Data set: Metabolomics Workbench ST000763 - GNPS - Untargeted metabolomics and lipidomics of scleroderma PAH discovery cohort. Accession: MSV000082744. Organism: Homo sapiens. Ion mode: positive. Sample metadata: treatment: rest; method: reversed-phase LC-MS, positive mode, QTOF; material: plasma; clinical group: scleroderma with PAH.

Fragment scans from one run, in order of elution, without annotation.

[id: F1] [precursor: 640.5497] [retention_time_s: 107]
Ion m/z,I %
83.0875,1
100.1136,18
281.2466,1
317.2712,1
559.4783,1
577.4837,5
580.3949,2
640.5522,100

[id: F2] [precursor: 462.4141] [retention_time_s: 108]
Ion m/z,I %
100.1133,30
195.1227,2
281.1845,4
282.1855,5
341.0094,5
343.1785,2
361.1965,2
402.2010,30
421.1862,3
427.3122,2
429.0954,2
445.1170,2
445.2252,9
462.4143,100

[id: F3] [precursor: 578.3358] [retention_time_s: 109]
Ion m/z,I %
88.1127,21
183.0462,8
229.0014,13
298.2732,5
379.1035,5
435.1696,54
457.2079,19
491.2286,14
518.2375,7
518.2578,9
519.3062,7
520.3433,6
542.4617,5
578.3414,100

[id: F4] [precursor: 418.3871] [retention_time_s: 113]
Ion m/z,I %
83.0861,19
88.1154,6
100.1142,100
127.0824,4
131.0799,7
147.0832,7
159.0821,14
271.1377,12
291.2255,4
319.1876,19
319.2735,7
345.2017,45
401.2157,6

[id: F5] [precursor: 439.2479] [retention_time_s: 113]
Ion m/z,I %
319.1956,100
379.2165,20
422.3586,4
439.2502,21

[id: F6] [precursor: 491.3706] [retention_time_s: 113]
Ion m/z,I %
147.0203,4
165.0316,8
183.0416,12
229.0031,41
379.1075,9
435.1711,100
491.3725,21

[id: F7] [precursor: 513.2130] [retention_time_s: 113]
Ion m/z,I %
457.1526,100
513.2159,37

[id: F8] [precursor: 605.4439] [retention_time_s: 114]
Ion m/z,I %
325.2113,100
587.4303,6
605.4404,63

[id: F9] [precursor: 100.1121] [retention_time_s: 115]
Ion m/z,I %
53.0409,4
55.0579,100
83.0878,77
100.1148,72

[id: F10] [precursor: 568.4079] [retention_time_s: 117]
Ion m/z,I %
184.0735,11
492.3470,7
510.3555,100
568.4081,15

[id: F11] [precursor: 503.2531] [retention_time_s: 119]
Ion m/z,I %
83.0501,4
133.0658,3
171.1183,4
175.0161,3
227.0456,7
231.0733,2
257.0580,3
283.1097,5
313.1210,31
369.1792,5
416.2160,2
447.1936,46
503.2557,100

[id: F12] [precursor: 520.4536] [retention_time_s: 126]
Ion m/z,I %
100.1125,16
184.0746,3
283.1107,3
313.1190,10
447.1970,21
502.3309,3
503.2566,55
520.4564,100

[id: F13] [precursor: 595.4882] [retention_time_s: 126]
Ion m/z,I %
279.2310,14
391.3628,11
405.3743,16
417.3367,10
435.3445,14
463.3661,11
523.4582,8
535.1877,35
535.3134,37
542.4697,9
559.4680,60
560.4709,27
577.4842,96
595.4941,100

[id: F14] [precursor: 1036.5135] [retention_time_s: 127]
Ion m/z,I %
397.2004,7
531.2744,100
548.3013,44
1036.5117,32

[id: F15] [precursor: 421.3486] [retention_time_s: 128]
Ion m/z,I %
89.0595,8
129.0170,6
239.1479,28
279.2248,10
295.1985,11
314.0028,14
321.1422,8
326.0486,9
330.1718,8
361.1951,6
361.2270,100
362.2379,6
386.3076,9
404.1396,7

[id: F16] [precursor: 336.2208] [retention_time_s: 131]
Ion m/z,I %
295.1943,100
336.2223,11

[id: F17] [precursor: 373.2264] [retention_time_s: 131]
Ion m/z,I %
264.2304,4
295.1922,100
338.3071,10
355.2131,22
355.2440,8
356.0931,4
356.1168,8
373.2254,15

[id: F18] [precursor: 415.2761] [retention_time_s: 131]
Ion m/z,I %
295.1938,100
355.2151,17
355.2518,6
415.2805,18

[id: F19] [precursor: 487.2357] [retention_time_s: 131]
Ion m/z,I %
149.0341,1
151.0529,3
217.0977,9
235.1078,19
281.0698,21
430.0857,1
431.1625,2
434.3735,2
443.3230,1
487.2321,100

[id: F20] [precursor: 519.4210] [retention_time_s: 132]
Ion m/z,I %
239.1599,42
268.1380,18
295.1761,18
296.1732,21
369.2795,39
434.1646,20
459.2021,86
459.2564,31
460.2502,85
460.2922,21
483.3915,26
501.3901,100
502.2173,17
502.3935,41

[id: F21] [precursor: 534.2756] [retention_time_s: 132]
Ion m/z,I %
119.0850,11
120.0897,8
244.9970,6
377.0869,13
377.1081,4
433.1555,82
474.2308,4
475.2715,20
499.3276,4
517.2434,6
534.2829,100

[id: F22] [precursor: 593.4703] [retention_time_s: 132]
Ion m/z,I %
279.2279,2
295.1960,6
296.1922,4
355.2842,2
403.3541,3
533.3189,2
533.3518,3
539.4421,2
552.4438,7
557.4554,3
558.4609,11
575.4644,11
576.4626,4
593.4734,100

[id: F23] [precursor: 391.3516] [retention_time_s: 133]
Ion m/z,I %
59.0631,19
71.0870,5
149.0231,100
167.0347,12
279.1571,13
295.1941,6
391.3567,73

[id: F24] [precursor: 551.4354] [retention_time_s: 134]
Ion m/z,I %
119.0868,8
120.0885,4
295.1949,100
534.2881,33
551.4360,96

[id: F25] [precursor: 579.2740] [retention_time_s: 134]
Ion m/z,I %
59.0640,2
119.0866,4
133.0659,1
301.2101,20
399.1924,2
421.3699,2
445.1992,2
519.1974,1
519.2242,3
519.3434,2
534.2849,9
534.3072,3
561.4847,7
579.2757,100

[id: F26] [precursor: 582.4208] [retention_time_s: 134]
Ion m/z,I %
184.0721,32
522.3767,5
524.3724,100
547.4286,9
565.4370,7

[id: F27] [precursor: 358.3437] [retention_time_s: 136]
Ion m/z,I %
59.0631,100
256.9629,8
341.0950,68
358.3435,73

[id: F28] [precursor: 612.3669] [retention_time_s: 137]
Ion m/z,I %
279.2324,10
375.3631,5
391.3578,14
405.3728,11
435.3481,19
525.3749,5
541.4619,5
559.4713,54
577.4813,100
595.4928,69
612.3707,43

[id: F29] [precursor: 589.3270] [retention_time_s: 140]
Ion m/z,I %
59.0634,13
531.2712,1
589.3275,100

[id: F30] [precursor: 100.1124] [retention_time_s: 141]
Ion m/z,I %
55.0577,100
83.0874,74
100.1145,59

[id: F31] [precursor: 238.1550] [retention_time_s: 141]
Ion m/z,I %
84.0826,27
112.0530,6
154.0585,10
154.0960,12
155.0799,9
160.0375,6
193.1572,13
196.1061,34
196.1279,5
196.1427,26
196.9184,34
210.1622,9
221.1553,10
238.1548,100

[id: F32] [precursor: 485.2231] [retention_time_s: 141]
Ion m/z,I %
223.0515,12
271.2075,5
279.1136,8
305.2326,59
321.2077,6
327.2267,6
335.1774,5
365.2560,21
365.2876,16
373.0981,9
381.2690,4
425.1949,5
429.1617,38
485.2223,100

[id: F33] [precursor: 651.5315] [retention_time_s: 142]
Ion m/z,I %
59.0632,12
184.0724,83
185.0850,9
369.1546,6
444.2623,6
468.1604,8
525.3711,15
591.3817,8
591.4143,23
592.2470,7
616.4612,7
634.3464,6
634.3971,11
651.5363,100

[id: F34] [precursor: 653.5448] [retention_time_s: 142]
Ion m/z,I %
59.0622,9
327.2328,1
371.2275,8
525.3618,3
533.3547,1
543.3509,2
593.3036,2
593.4954,2
617.4183,1
633.4429,2
636.2921,2
636.3449,2
636.3948,1
653.5479,100

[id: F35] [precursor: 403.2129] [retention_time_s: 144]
Ion m/z,I %
129.0194,5
139.0055,4
157.0206,5
185.0858,10
259.1504,1
273.0964,4
320.1811,1
321.2129,26
329.1509,4
343.2035,13
343.2723,1
385.2874,3
385.3365,2
403.2165,100

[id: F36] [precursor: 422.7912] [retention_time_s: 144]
Ion m/z,I %
112.9913,9
162.9458,10
184.0723,24
192.9561,6
236.9903,4
240.0967,10
240.1087,7
296.0616,6
321.2113,92
322.2082,14
323.2254,42
381.2249,5
422.7914,100

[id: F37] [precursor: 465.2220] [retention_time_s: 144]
Ion m/z,I %
131.0838,10
197.0750,8
220.1269,39
223.1514,18
225.0642,15
235.1480,100
237.1616,13
299.1145,7
313.1357,8
331.1467,70
361.1978,6
361.2060,10
405.2190,9
465.2251,59

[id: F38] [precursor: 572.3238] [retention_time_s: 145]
Ion m/z,I %
104.1087,7
146.9826,6
367.3157,5
487.2745,6
487.2882,10
506.3133,4
513.2951,100
546.3502,15
554.3347,17
554.4434,7

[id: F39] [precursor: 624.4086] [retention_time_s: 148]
Ion m/z,I %
59.0625,22
104.1088,1
184.0765,5
185.0719,2
506.2751,4
506.3609,2
507.3620,4
524.3716,16
525.3749,35
525.4092,2
562.3320,4
589.4731,3
607.4930,2
624.4172,100

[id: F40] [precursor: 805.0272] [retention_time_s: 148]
Ion m/z,I %
104.1097,2
500.7944,5
500.8102,6
522.3204,37
659.2762,10
805.0262,100

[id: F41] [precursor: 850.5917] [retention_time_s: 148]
Ion m/z,I %
214.1556,5
465.2317,17
487.2786,12
546.3574,62
568.3344,9
568.3518,7
637.3050,10
659.2933,5
790.3962,4
790.4756,3
790.5331,3
791.4553,8
850.5812,100

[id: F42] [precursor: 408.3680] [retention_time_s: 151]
Ion m/z,I %
89.0610,17
133.0861,17
177.1124,6
195.1236,100
391.3448,69
408.3733,53

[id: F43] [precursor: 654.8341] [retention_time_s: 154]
Ion m/z,I %
337.0241,5
393.0875,5
525.1811,15
581.2439,54
582.2463,18
637.3066,100
638.3118,43

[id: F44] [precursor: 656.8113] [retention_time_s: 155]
Ion m/z,I %
525.1799,8
526.1821,4
527.1914,7
581.2410,33
582.2456,11
583.2497,37
637.3069,93
638.2985,4
639.3124,100
640.3166,9
654.3349,14
656.8112,30

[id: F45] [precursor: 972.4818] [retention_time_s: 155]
Ion m/z,I %
581.2449,15
637.3063,100
654.3333,33
972.4848,27

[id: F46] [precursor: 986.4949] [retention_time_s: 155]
Ion m/z,I %
581.2470,13
637.3080,100
654.3384,26
659.2869,6
682.3643,94
986.5054,31

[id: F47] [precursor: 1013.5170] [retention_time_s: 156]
Ion m/z,I %
581.2436,10
637.3083,93
654.3300,24
736.4115,100
974.9291,8
1013.5205,53

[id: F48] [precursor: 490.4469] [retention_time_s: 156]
Ion m/z,I %
83.0883,2
88.1223,2
100.1119,22
195.1196,3
309.2154,5
310.2136,10
310.2379,1
313.2733,1
369.2227,3
370.2402,4
370.2557,2
391.3416,2
430.2273,2
490.4462,100

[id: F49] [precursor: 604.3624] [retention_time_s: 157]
Ion m/z,I %
74.0984,14
119.0849,3
195.1161,1
263.1319,1
482.2017,1
531.2458,1
531.2706,5
531.2899,6
587.4622,3
604.3657,100

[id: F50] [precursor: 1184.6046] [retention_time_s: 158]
Ion m/z,I %
397.2005,6
531.2749,100
548.3024,9
637.3060,12
1184.6022,48

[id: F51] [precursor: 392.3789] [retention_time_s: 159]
Ion m/z,I %
71.0871,3
134.0932,2
149.0236,28
150.0263,17
151.0943,10
167.0333,4
195.1228,5
196.1207,3
262.1544,3
309.1501,14
331.9972,4
347.3165,3
375.3280,7
392.3752,100

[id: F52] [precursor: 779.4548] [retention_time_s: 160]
Ion m/z,I %
143.1168,14
143.1541,100
659.2905,5
719.2911,9
762.3670,17
779.4470,37

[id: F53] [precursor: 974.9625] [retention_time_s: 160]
Ion m/z,I %
581.2418,16
637.3066,100
638.3376,5
639.3126,5
654.3271,17
659.2886,68
974.9574,96

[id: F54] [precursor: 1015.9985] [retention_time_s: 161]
Ion m/z,I %
659.2925,100
735.3494,8
736.4090,85
736.4486,6
737.3793,8
737.4108,11
896.2750,6
1015.9995,90

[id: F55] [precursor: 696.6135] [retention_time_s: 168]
Ion m/z,I %
59.0628,2
83.0871,1
100.1128,14
281.2477,3
309.2793,4
317.2703,2
355.2174,1
380.3498,1
579.5018,1
581.5475,2
636.4645,6
637.2987,1
679.5021,1
696.6138,100

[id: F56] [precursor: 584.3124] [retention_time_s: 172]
Ion m/z,I %
159.0808,19
175.0177,5
231.0788,6
483.1984,15
539.2573,85
567.4616,6
584.3124,100

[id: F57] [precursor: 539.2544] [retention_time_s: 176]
Ion m/z,I %
107.0493,4
131.0858,5
144.0564,2
159.0819,22
175.0160,7
184.0728,5
231.0753,6
253.1232,5
479.2609,3
483.2055,7
504.4095,3
521.3939,7
522.4308,9
539.2559,100

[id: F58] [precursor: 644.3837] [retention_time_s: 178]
Ion m/z,I %
183.0400,5
229.0022,17
379.1071,12
435.1700,100
459.2825,12
531.2709,9
545.2803,51
644.3847,100

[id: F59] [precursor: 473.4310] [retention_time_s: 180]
Ion m/z,I %
59.0621,12
88.0764,36
88.1137,84
244.1945,5
306.1942,8
420.3910,8
473.4268,100

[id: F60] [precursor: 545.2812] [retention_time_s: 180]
Ion m/z,I %
183.0413,16
229.0028,33
379.1096,10
435.1699,100
545.2790,44

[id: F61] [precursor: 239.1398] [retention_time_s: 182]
Ion m/z,I %
84.0810,4
102.0887,5
105.0327,7
110.0264,4
127.0507,10
127.0845,3
128.0357,3
155.0522,4
163.0757,13
169.1007,4
170.0750,3
197.0957,25
197.1325,7
239.1417,100

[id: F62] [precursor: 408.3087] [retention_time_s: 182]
Ion m/z,I %
81.0194,12
149.0227,100
167.0327,19
221.1732,52
250.1762,42
266.1680,24
266.1776,13
279.1558,23
362.2930,18
391.2817,57
391.3355,12
391.3445,16
406.2883,16
408.3067,83

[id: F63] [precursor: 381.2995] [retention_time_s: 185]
Ion m/z,I %
57.0361,1
59.0620,1
59.0691,1
84.0846,2
100.1134,2
143.1612,1
260.9559,3
321.1694,2
321.2066,4
323.2238,11
339.2031,2
363.3338,1
364.2343,1
381.2981,100

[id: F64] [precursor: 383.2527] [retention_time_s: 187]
Ion m/z,I %
323.2256,100
383.2534,45

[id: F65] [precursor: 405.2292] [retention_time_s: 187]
Ion m/z,I %
123.1158,2
163.1478,2
322.2221,6
323.2266,40
323.2576,3
327.2871,3
345.0980,2
345.2218,12
364.2550,6
405.2284,100

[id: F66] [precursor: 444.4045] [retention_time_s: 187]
Ion m/z,I %
100.1126,38
309.2108,8
310.2143,25
323.2273,25
324.2293,100
383.2477,4
384.2507,17
384.2887,6
444.4057,24

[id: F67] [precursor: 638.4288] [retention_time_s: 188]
Ion m/z,I %
59.0624,13
184.0678,1
363.1703,1
419.2302,2
475.2913,1
509.1916,1
567.4872,1
575.4194,1
578.1820,1
582.2507,3
593.3600,3
593.3884,1
621.3084,5
638.4253,100

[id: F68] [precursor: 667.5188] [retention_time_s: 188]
Ion m/z,I %
309.2096,21
323.2257,24
383.2462,5
607.4974,23
667.5170,100

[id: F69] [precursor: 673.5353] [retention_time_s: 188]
Ion m/z,I %
329.2422,100
367.2812,16
389.2631,5
613.4994,6
673.5325,68

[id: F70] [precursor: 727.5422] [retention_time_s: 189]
Ion m/z,I %
309.2096,13
323.2251,10
383.2508,6
443.2671,18
607.4951,16
667.5170,100
727.5376,10

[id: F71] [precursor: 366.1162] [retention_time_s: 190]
Ion m/z,I %
88.0756,15
88.1140,18
100.1168,16
102.0894,26
139.0309,14
201.0430,33
223.1095,53
264.1379,19
267.1918,13
279.0927,100
296.9241,20
307.1363,28
325.2269,43
349.2884,22

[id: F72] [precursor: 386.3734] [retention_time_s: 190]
Ion m/z,I %
59.0635,99
326.2354,4
386.3754,100

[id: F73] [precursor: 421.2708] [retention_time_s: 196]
Ion m/z,I %
113.0005,18
169.0256,81
257.0018,8
421.2719,100

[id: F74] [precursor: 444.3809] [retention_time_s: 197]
Ion m/z,I %
59.0626,41
100.1127,3
185.1200,4
315.2587,2
323.2188,5
324.2261,7
363.3666,3
381.3743,4
399.2480,6
409.3584,3
409.4034,2
427.2950,2
427.3857,6
444.3806,100

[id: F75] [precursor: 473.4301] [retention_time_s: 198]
Ion m/z,I %
59.0638,25
88.0775,45
88.1127,100
353.2372,25
413.2623,63
473.4258,99

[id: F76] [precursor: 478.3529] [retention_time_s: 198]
Ion m/z,I %
88.0761,22
88.1130,100

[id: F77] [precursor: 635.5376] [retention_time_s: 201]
Ion m/z,I %
59.0633,12
100.1163,2
245.1254,3
276.1026,2
337.2024,2
355.2111,11
355.2290,5
536.3392,2
573.3907,3
575.3742,3
575.3960,13
577.4688,2
594.1440,2
635.5331,100

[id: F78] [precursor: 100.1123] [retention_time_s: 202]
Ion m/z,I %
55.0575,100
83.0876,78
100.1141,71

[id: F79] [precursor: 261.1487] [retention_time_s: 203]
Ion m/z,I %
88.1126,6
98.9766,100
99.9796,27
140.0051,31
140.9656,13
140.9998,25
157.0125,14
158.9982,18
159.0315,15
160.0049,10
160.0345,20
200.0224,11
201.0197,9
201.0617,22

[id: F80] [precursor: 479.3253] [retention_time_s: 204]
Ion m/z,I %
59.0650,8
88.0779,21
88.1135,100
89.0828,6
89.1154,30
419.2339,6
443.3843,5

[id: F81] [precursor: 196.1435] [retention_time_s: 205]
Ion m/z,I %
54.9389,6
69.9618,17
71.9415,11
112.0508,18
113.9508,100
131.9650,7
137.1101,10
154.0637,7
154.0967,29
154.9767,73
179.0954,6
179.1097,17
196.1434,43

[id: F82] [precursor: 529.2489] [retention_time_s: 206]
Ion m/z,I %
95.0883,3
113.0969,29
210.9904,2
215.1415,2
223.0518,3
256.2632,18
279.1064,2
305.0389,1
335.1743,5
361.0880,4
417.1572,20
446.2419,4
469.2670,1
529.2474,100

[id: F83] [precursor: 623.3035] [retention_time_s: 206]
Ion m/z,I %
59.0621,10
88.1123,1
100.1120,1
279.2351,1
414.9702,1
519.1849,1
560.4748,3
563.2018,1
563.2245,2
563.2520,1
577.4968,1
578.4977,1
621.2947,1
623.2992,100

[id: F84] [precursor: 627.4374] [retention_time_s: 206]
Ion m/z,I %
59.0639,9
97.0781,3
237.1245,2
237.1571,2
505.1738,3
523.2740,4
523.3047,4
567.1974,2
567.2357,10
567.3707,12
567.4047,9
591.3615,2
610.3947,3
627.4360,100

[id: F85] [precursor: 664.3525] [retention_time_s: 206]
Ion m/z,I %
83.0876,1
88.1170,1
100.1128,10
184.0747,1
544.1066,1
565.2410,2
601.4175,2
604.3493,1
629.5294,1
664.3523,100

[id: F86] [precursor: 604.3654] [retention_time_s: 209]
Ion m/z,I %
74.0980,13
100.1108,4
214.1490,6
440.1961,5
484.2001,3
531.2658,3
544.1640,3
544.2479,2
559.3111,1
560.1777,2
586.4846,2
587.3439,5
587.4413,5
604.3655,100

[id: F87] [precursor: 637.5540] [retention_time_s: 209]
Ion m/z,I %
59.0640,11
88.1119,4
337.0255,3
393.0773,2
449.1543,5
525.1684,7
577.4270,5
581.2377,13
581.2541,3
601.4168,3
619.3998,3
620.4839,2
628.9362,3
637.5488,100

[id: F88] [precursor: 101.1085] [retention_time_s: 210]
Ion m/z,I %
55.0570,19
56.0601,26
59.0640,21
60.0491,1
84.0902,25
101.1117,100

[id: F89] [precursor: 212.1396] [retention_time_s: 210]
Ion m/z,I %
82.0743,7
84.0760,7
84.0831,9
89.0621,18
125.0726,9
128.0438,29
129.0994,23
129.1421,23
133.0911,9
170.0965,43
170.1258,7
195.0848,7
195.1236,100
212.1402,88

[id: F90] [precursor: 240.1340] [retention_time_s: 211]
Ion m/z,I %
84.0841,5
85.0405,25
127.0871,52
139.0892,3
153.1040,4
156.0737,4
180.9840,5
181.0932,5
195.1212,4
198.0491,3
198.1132,8
198.1564,6
223.1128,7
240.1351,100

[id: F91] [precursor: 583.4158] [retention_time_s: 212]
Ion m/z,I %
125.0963,4
209.1348,5
219.1343,3
219.1738,6
225.1592,3
277.1958,3
473.3360,6
491.3522,3
523.1932,3
525.4070,5
565.3922,9
565.4141,23
566.2512,25
583.4143,100
